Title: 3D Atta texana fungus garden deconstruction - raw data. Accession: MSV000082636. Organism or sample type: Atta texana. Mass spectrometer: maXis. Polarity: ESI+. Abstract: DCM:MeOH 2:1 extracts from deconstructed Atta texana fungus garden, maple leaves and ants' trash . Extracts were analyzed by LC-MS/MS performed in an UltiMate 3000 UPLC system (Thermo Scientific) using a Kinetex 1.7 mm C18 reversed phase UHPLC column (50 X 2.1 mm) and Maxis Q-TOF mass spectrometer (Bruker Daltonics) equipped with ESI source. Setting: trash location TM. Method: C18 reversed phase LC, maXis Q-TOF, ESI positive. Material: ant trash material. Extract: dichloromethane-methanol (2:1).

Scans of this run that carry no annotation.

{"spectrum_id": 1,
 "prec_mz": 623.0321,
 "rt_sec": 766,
 "mz": [289.944, 331.954, 351.960, 393.971, 413.977, 415.971, 455.988, 457.984, 475.993, 477.990, 540.006, 541.010, 558.016, 623.032],
 "relInt": [5.6, 12.4, 9.8, 22.2, 15.3, 14.3, 20.6, 6.5, 22.7, 37.3, 96.6, 13.1, 34.0, 100.0]}

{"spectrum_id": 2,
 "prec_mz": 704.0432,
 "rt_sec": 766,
 "mz": [110.099, 223.066, 228.043, 239.090, 290.927, 356.070, 492.218, 564.208, 602.022, 622.020, 641.801, 644.013, 645.021, 646.484],
 "relInt": [7.4, 7.1, 6.8, 7.4, 6.8, 7.9, 10.5, 8.2, 9.3, 9.6, 7.0, 100.0, 21.7, 7.7]}

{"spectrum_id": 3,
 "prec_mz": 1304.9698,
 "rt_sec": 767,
 "mz": [230.894, 622.018, 623.022, 683.957, 685.949, 701.961, 702.967, 703.958, 704.961, 711.969, 851.911, 852.561, 1094.443, 1304.977],
 "relInt": [7.2, 19.2, 15.4, 13.7, 7.9, 100.0, 32.2, 57.4, 13.3, 15.2, 6.9, 7.7, 7.1, 22.8]}

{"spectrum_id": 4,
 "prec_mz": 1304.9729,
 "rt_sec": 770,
 "mz": [279.938, 288.924, 622.029, 683.939, 685.934, 701.957, 702.954, 703.967, 705.978, 711.953, 724.971, 928.598, 1177.615, 1304.980],
 "relInt": [6.2, 6.6, 16.0, 12.2, 8.3, 100.0, 18.4, 33.3, 6.7, 19.5, 11.2, 6.3, 5.5, 16.6]}

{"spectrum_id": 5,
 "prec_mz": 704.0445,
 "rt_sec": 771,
 "mz": [210.923, 250.938, 310.987, 355.059, 392.849, 405.828, 419.796, 426.985, 602.017, 622.036, 644.007, 645.017, 646.004, 685.973],
 "relInt": [8.2, 6.0, 6.4, 7.7, 6.7, 6.3, 6.4, 6.7, 12.6, 9.8, 100.0, 17.9, 6.1, 8.0]}

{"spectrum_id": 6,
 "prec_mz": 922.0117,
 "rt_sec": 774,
 "mz": [160.961, 181.031, 243.027, 297.175, 301.147, 332.856, 559.364, 571.983, 622.025, 623.063, 706.019, 762.833, 793.143, 922.008],
 "relInt": [5.8, 8.5, 5.7, 6.4, 6.6, 7.6, 5.9, 6.3, 34.7, 7.4, 7.4, 5.9, 6.7, 100.0]}

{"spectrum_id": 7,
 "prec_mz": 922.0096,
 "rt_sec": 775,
 "mz": [151.108, 303.122, 319.143, 454.804, 494.027, 500.314, 601.884, 622.019, 721.599, 801.818, 806.797, 826.519, 873.487, 922.008],
 "relInt": [6.9, 6.0, 6.4, 6.3, 5.9, 6.3, 6.3, 22.9, 9.1, 6.4, 6.8, 7.2, 7.0, 100.0]}

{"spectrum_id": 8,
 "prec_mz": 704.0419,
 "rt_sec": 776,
 "mz": [303.018, 303.061, 313.212, 361.879, 382.790, 429.114, 577.438, 586.953, 602.012, 622.024, 644.010, 645.016, 676.280, 700.809],
 "relInt": [5.7, 5.0, 6.0, 5.6, 5.4, 6.2, 5.2, 6.8, 8.0, 15.9, 100.0, 16.3, 7.1, 6.2]}

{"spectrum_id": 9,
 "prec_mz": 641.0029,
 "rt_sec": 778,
 "mz": [237.005, 327.785, 374.885, 381.915, 394.775, 503.830, 517.288, 523.259, 540.001, 546.088, 563.720, 572.356, 602.020, 622.023],
 "relInt": [25.6, 24.8, 34.3, 26.0, 22.4, 26.8, 30.7, 26.8, 25.6, 23.2, 22.0, 24.0, 100.0, 67.7]}

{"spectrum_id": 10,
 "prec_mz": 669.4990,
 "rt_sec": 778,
 "mz": [225.048, 351.951, 361.020, 416.966, 475.987, 477.987, 540.007, 558.020, 602.022, 610.744, 622.033, 622.889, 623.042, 624.027],
 "relInt": [3.8, 6.1, 3.4, 4.8, 4.6, 5.4, 15.1, 6.8, 8.1, 3.5, 100.0, 3.6, 25.9, 4.6]}

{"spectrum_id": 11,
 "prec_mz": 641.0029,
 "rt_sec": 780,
 "mz": [157.018, 245.939, 316.996, 461.431, 507.350, 530.674, 540.010, 550.188, 559.044, 562.943, 602.018, 603.028],
 "relInt": [18.4, 19.0, 19.3, 21.4, 14.2, 18.4, 16.0, 16.3, 15.8, 16.0, 100.0, 50.5]}

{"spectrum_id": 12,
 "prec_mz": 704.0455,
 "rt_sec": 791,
 "mz": [296.907, 299.068, 300.058, 355.074, 371.088, 383.023, 445.994, 584.824, 602.025, 611.905, 622.020, 622.048, 644.012, 645.006],
 "relInt": [5.4, 7.0, 6.2, 7.1, 6.8, 7.6, 8.1, 5.9, 19.2, 5.6, 7.5, 10.8, 100.0, 12.2]}

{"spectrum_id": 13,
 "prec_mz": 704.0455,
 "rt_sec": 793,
 "mz": [300.057, 355.086, 369.906, 374.074, 430.291, 457.977, 484.299, 582.010, 602.014, 622.029, 644.009, 645.021, 685.968],
 "relInt": [5.5, 9.4, 5.2, 6.9, 6.2, 5.4, 8.0, 5.6, 20.2, 8.6, 100.0, 11.4, 7.7]}

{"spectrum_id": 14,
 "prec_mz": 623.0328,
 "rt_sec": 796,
 "mz": [289.944, 331.954, 351.961, 393.972, 413.977, 415.972, 455.987, 457.983, 475.996, 477.989, 540.007, 541.011, 558.017, 623.033],
 "relInt": [8.0, 12.4, 9.1, 24.9, 16.9, 16.1, 19.6, 7.5, 21.6, 41.3, 100.0, 11.5, 34.5, 89.6]}

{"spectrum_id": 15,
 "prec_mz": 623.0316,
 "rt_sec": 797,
 "mz": [289.944, 331.954, 351.962, 393.972, 413.979, 415.972, 455.988, 457.987, 475.995, 477.990, 540.008, 541.009, 558.019, 623.034],
 "relInt": [8.5, 12.8, 11.2, 23.0, 15.9, 12.7, 19.7, 6.6, 23.5, 36.9, 100.0, 11.3, 35.2, 88.0]}

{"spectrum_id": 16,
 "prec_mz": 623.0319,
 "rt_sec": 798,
 "mz": [289.943, 331.954, 351.960, 393.971, 413.978, 415.970, 455.988, 457.983, 475.994, 477.989, 540.006, 541.010, 558.016, 623.032],
 "relInt": [6.8, 12.3, 9.1, 19.6, 16.2, 15.8, 20.0, 6.8, 21.4, 38.0, 100.0, 10.5, 36.1, 89.5]}

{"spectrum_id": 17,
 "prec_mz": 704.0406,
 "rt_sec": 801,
 "mz": [120.981, 223.063, 299.066, 352.019, 415.938, 582.019, 602.021, 644.013, 645.022, 698.004],
 "relInt": [7.8, 5.9, 5.7, 5.6, 5.8, 13.0, 14.4, 100.0, 10.9, 6.1]}

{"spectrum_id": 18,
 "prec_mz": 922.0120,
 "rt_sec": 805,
 "mz": [110.055, 140.066, 166.049, 301.137, 340.831, 359.053, 442.037, 470.835, 573.659, 577.433, 644.014, 922.010],
 "relInt": [4.4, 4.7, 3.7, 12.5, 3.8, 3.7, 3.7, 6.5, 3.9, 5.1, 5.7, 100.0]}

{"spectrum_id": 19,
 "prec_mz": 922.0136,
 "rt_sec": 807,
 "mz": [223.027, 226.971, 304.120, 565.958, 566.951, 622.018, 644.000, 644.031, 680.632, 692.622, 740.429, 772.635, 790.016, 922.011],
 "relInt": [6.9, 5.7, 7.4, 5.4, 7.4, 13.9, 7.0, 7.9, 6.3, 5.4, 5.4, 6.2, 12.7, 100.0]}

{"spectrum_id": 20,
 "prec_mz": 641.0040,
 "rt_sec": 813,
 "mz": [292.935, 343.107, 455.982, 518.003, 561.992, 602.011, 603.025],
 "relInt": [27.4, 26.5, 40.3, 32.7, 35.4, 100.0, 25.2]}

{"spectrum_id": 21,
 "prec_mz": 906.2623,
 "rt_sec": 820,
 "mz": [167.054, 221.087, 225.040, 239.097, 299.060, 341.014, 355.072, 356.071, 359.033, 360.034, 418.997, 429.086, 430.083, 431.092],
 "relInt": [19.9, 15.6, 27.7, 100.0, 70.5, 12.2, 53.7, 13.7, 26.0, 23.4, 14.1, 40.5, 14.0, 12.2]}

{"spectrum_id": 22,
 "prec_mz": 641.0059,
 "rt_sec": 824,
 "mz": [140.071, 400.945, 418.891, 537.428, 549.780, 582.032, 602.020, 641.012],
 "relInt": [23.3, 20.7, 23.7, 28.2, 23.7, 31.6, 100.0, 21.1]}

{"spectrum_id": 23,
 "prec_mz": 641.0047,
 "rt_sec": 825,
 "mz": [302.989, 341.896, 380.950, 602.036],
 "relInt": [26.0, 26.0, 26.5, 100.0]}

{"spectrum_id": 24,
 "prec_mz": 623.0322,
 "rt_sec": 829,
 "mz": [289.943, 331.954, 351.960, 393.971, 413.976, 415.974, 455.987, 457.985, 475.994, 477.990, 540.007, 541.012, 558.017, 623.033],
 "relInt": [6.9, 13.6, 9.0, 24.9, 16.9, 12.3, 21.9, 7.7, 21.5, 38.2, 100.0, 12.2, 34.4, 87.0]}

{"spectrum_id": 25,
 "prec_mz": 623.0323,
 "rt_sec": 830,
 "mz": [289.942, 331.954, 351.958, 393.970, 413.976, 415.972, 455.986, 457.982, 475.993, 477.989, 540.005, 541.010, 558.016, 623.032],
 "relInt": [9.0, 13.0, 8.0, 26.6, 15.2, 17.3, 23.1, 6.9, 27.4, 42.9, 100.0, 11.0, 32.6, 92.9]}

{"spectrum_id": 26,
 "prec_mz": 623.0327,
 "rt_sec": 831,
 "mz": [289.944, 331.953, 351.959, 393.970, 413.978, 415.972, 455.987, 457.983, 475.993, 477.990, 540.005, 541.012, 558.018, 623.031],
 "relInt": [7.2, 11.4, 11.3, 24.5, 14.6, 14.1, 21.0, 7.3, 23.1, 37.4, 100.0, 11.3, 34.6, 90.1]}
